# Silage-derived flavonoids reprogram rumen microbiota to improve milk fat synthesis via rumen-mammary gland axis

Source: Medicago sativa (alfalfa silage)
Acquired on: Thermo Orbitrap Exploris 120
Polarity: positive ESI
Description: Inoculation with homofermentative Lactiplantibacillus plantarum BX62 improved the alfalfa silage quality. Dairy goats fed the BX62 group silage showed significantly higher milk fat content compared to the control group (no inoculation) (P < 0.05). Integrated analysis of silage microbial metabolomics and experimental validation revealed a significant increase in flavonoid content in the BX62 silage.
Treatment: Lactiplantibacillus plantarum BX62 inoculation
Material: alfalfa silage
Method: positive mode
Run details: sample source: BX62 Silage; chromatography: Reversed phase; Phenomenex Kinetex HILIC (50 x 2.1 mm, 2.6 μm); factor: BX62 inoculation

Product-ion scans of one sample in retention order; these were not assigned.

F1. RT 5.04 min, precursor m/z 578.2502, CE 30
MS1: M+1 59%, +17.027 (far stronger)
95.0859;100
81.0700;81
83.0855;69
109.1014;69
67.0546;66
128.0703;58
69.0698;51
578.2574;48
519.2363;47
82.0722;42
71.0856;42
123.1154;42
224.9454;39
190.9237;37

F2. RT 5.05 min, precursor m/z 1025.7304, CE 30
1025.7327;100
113.9732;5
114.0847;2

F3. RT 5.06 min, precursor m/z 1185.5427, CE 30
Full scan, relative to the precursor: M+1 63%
593.2745;100
594.2762;18
533.2537;12
534.2571;2

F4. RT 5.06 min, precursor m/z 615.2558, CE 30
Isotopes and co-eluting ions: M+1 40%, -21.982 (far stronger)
539.2418;100
540.2449;21
510.2026;6
615.2604;2
524.2177;2
89.0595;1
511.2068;1

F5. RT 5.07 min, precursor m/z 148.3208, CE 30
149.1326;100
149.0234;93
149.0964;27
148.1107;14
149.0597;12
726.2535;8
231.6087;8
354.0129;8

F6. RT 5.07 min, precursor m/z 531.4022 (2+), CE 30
513.4333;100
261.2209;62
117.0912;42
121.1014;40
123.1170;32
135.1172;27
495.4177;24
175.1331;22
514.4328;22
119.0857;20
149.1328;19
147.1172;15
133.1010;15
173.1536;14
161.1328;14
279.2310;14
243.2119;13
159.1166;13
145.1015;12
533.2554;12
173.1343;11
137.1327;11
175.1502;10
191.1054;10
131.0863;10
115.0757;10
217.1947;9
251.1260;9
151.1481;8
259.2059;8
177.1642;7
163.1490;7
139.1117;7
111.0808;7
148.1222;7
368.7115;6

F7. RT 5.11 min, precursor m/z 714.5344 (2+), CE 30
283.2635;100
714.5364;15
284.2665;10
191.1436;9
654.3145;6
173.1536;6
697.5130;6
177.1117;4
175.1324;4
602.5219;3
603.5339;2
655.3157;2
601.5166;2
594.2769;2
192.1463;2
233.1742;2
698.5187;2
163.1482;2
534.2629;1
653.3146;1
573.4884;1
327.2882;1
593.2762;1
161.1324;1
415.3439;1

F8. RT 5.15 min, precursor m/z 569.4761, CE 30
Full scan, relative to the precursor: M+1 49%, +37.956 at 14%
515.4465;100
95.0855;82
81.0698;77
109.1011;67
135.1171;50
121.1014;50
119.0855;49
263.2371;47
107.0854;43
97.1009;42
69.0699;42
497.4348;41
83.0855;41
133.1010;38
287.1477;37

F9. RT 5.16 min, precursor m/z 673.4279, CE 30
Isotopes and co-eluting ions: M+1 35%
673.4288;100
132.1024;2
86.0964;2
81.0698;1
74.9384;1
89.0596;1
109.1012;1
95.0853;1
135.1163;1
107.0856;1
251.0467;1
133.1014;1
87.0441;1
133.0859;1

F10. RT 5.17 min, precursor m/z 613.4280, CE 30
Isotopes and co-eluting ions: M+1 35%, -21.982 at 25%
613.4283;100
331.1728;1

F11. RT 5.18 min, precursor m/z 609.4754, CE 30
549.2767;100
548.2738;39
309.2791;28
310.2821;17
550.2791;11
462.2341;10
461.2296;8
547.2695;7
463.2389;7
577.2714;5
581.3013;3
460.2238;3
475.2415;2
89.0597;2
507.2265;2
521.2512;2
133.0862;2
448.2162;2
311.2880;2
489.2549;2
449.2217;2

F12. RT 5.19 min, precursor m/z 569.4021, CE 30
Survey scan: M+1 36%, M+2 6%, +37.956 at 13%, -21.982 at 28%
569.4022;100
569.5880;1
569.1652;1
569.6361;1

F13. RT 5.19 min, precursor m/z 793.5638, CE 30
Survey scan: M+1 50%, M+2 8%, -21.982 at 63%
793.5644;100
792.6050;1
793.9481;1
793.1733;1

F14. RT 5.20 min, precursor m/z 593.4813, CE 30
533.2548;100
534.2576;29
65.9210;16
461.2325;11
460.2252;9
505.2214;8
309.2798;5
564.2371;5
66.0324;4
565.2828;4
310.2832;3
473.2314;3
535.2656;3
492.2521;3
462.2393;3
447.2192;3
506.2316;2
487.2521;2
459.2203;2
433.2385;2
476.2566;2

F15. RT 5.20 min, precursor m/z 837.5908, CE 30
837.5910;100
93.0679;5

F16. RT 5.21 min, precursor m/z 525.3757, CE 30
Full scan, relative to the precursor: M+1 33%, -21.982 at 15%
525.3758;100
60.0443;1
200.2007;1
89.0597;1

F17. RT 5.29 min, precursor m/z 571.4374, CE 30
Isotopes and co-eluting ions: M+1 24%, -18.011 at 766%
571.4315;100
119.0858;85
89.0598;84
145.1014;76
81.0700;66
478.3725;64
107.0855;64
133.1011;60
95.0856;58
121.1015;57
93.0701;56
146.1046;50
109.1013;47
105.0699;46
69.0700;45
159.1187;44
135.1175;43
120.0889;42
339.2646;37
340.2669;37
147.1186;36
133.0862;33
131.0856;32
210.1369;32
158.1054;31
157.1003;31
134.1049;31
171.1167;31
83.0857;31
176.1519;30
71.0857;30
174.1367;29
185.1314;29
479.3760;29
197.1316;28
187.1459;28

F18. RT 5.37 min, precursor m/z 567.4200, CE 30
284.2950;100
311.2946;13
285.2979;5
312.2985;5
119.0857;4
476.3657;4
145.1015;3
107.0856;2
121.1016;2
133.1013;2
159.1166;2
173.1319;2
171.1169;2
135.1173;2
157.1016;2
147.1165;2
175.1482;2
567.4207;2
209.1331;1
95.0856;1
197.1323;1
105.0699;1
185.1326;1
338.2603;1
81.0698;1
187.1483;1
183.1168;1
109.1011;1
131.0855;1
93.0698;1
211.1479;1

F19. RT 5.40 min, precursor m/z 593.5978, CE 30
533.2548;100
534.2586;31
65.9211;22
461.2321;10
460.2234;10
505.2202;8
66.0326;6
565.2869;4
492.2530;4
65.9162;3
311.2946;3
447.2168;3
564.2378;3
459.2198;3
284.2949;3

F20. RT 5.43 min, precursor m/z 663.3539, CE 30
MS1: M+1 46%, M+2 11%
663.3536;100
603.3331;26
604.3362;7
533.2552;5
593.2752;5
461.2333;3
460.2253;2
592.2698;1
495.2654;1
594.2787;1
534.2585;1
459.2162;1
473.2345;1
631.3264;1
575.2773;1
551.3279;1
487.2513;1
439.2036;1
547.2671;1
635.3624;1
462.2401;1
505.2234;1

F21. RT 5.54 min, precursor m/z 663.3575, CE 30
495.2660;100
551.3288;58
439.2036;47
607.3912;47
383.1410;17
496.2697;16
552.3320;10
608.3946;9
440.2073;6
327.0783;4
384.1458;2
603.3306;1

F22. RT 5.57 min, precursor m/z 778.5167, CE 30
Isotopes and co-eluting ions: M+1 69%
116.0707;100
495.2667;11
551.3292;6
607.3912;5
663.4548;5
439.2035;4
184.0734;4
116.1065;4
165.0911;3
117.0743;3
496.2691;2
664.4567;2
552.3295;2
331.2634;2
667.5322;2
608.3934;2
95.0856;2
107.0859;1
109.1015;1
189.0912;1
440.2093;1
383.1418;1
93.0697;1
151.0757;1
121.1014;1
116.1438;1
387.2903;1

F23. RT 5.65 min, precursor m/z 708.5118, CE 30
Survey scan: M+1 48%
495.2662;100
663.4541;73
607.3914;62
551.3288;61
439.2036;40
496.2697;28
664.4573;27
608.3949;22
552.3320;20
383.1417;11
440.2084;10
165.0913;7
430.2812;7
665.4599;5
136.0621;5
497.2730;5
609.3987;4
553.3329;4
597.4884;3
95.0855;2
384.1446;2
132.1020;2
134.9818;2
109.1017;2
86.0965;2
81.0703;2
441.2657;2
83.0859;2
551.5035;1
690.5668;1
327.0794;1
116.0711;1
147.1179;1
97.1021;1
130.0866;1
689.5665;1

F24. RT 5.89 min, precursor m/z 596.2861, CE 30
596.2855;100
535.2615;31
536.2645;13
317.2092;6
534.2586;5
462.2344;4
463.2393;3
507.2273;3
461.2303;2
81.0698;2
277.2160;2
533.2531;2
567.2885;1
95.0859;1
109.1011;1
506.2276;1
169.1226;1
318.2086;1
121.1013;1

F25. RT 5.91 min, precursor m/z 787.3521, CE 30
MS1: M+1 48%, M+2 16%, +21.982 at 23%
787.3514;100
525.3193;23
285.0221;13
481.3295;7
526.3231;4
184.0737;2
127.0003;2
701.3512;2
303.0328;1
119.0104;1
507.3105;1
566.3465;1
743.3592;1
482.3324;1
729.4442;1
267.0116;1
286.0250;1
769.3452;1
241.0322;1
463.3180;1

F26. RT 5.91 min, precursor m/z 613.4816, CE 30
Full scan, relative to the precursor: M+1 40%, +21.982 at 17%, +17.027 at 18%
613.4871;100
335.2197;21
319.2242;6
321.2408;4
333.2042;2
336.2217;2
500.2482;2
81.0703;2
333.2810;1
317.2125;1
334.2073;1
501.2527;1
595.4567;1
95.0861;1
93.0703;1
537.2310;1
89.0599;1
335.1692;1
121.1020;1
67.0545;1
161.1334;1
444.1877;1
119.0857;1
320.2302;1
135.1170;1
109.1013;1
539.2503;1
499.2481;1
357.2444;1
259.2080;1
133.1022;1
337.2762;1
315.2336;1
147.1183;1
322.2474;1
445.1926;1

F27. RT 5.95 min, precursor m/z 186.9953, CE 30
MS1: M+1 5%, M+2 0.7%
104.9924;100
163.0184;1

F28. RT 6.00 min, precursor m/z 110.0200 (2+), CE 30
77.9988;100
87.0041;84
89.5067;69
88.0043;43
99.5123;38
98.5121;37
113.9637;27
110.0200;20
90.5070;20
78.9989;15
77.5003;13
86.5056;13
89.0084;8
131.9743;8
98.0139;7
68.9935;6
115.9642;6
154.9905;6
90.0085;5
78.5003;5
85.0064;5
97.0099;5
112.9669;4
118.5276;4
87.5051;4
99.0140;4
94.0123;4
133.9748;4
138.9801;3
120.5358;3
96.0095;2
106.5205;2
156.9913;2
108.0279;2
119.5367;2
86.0065;2
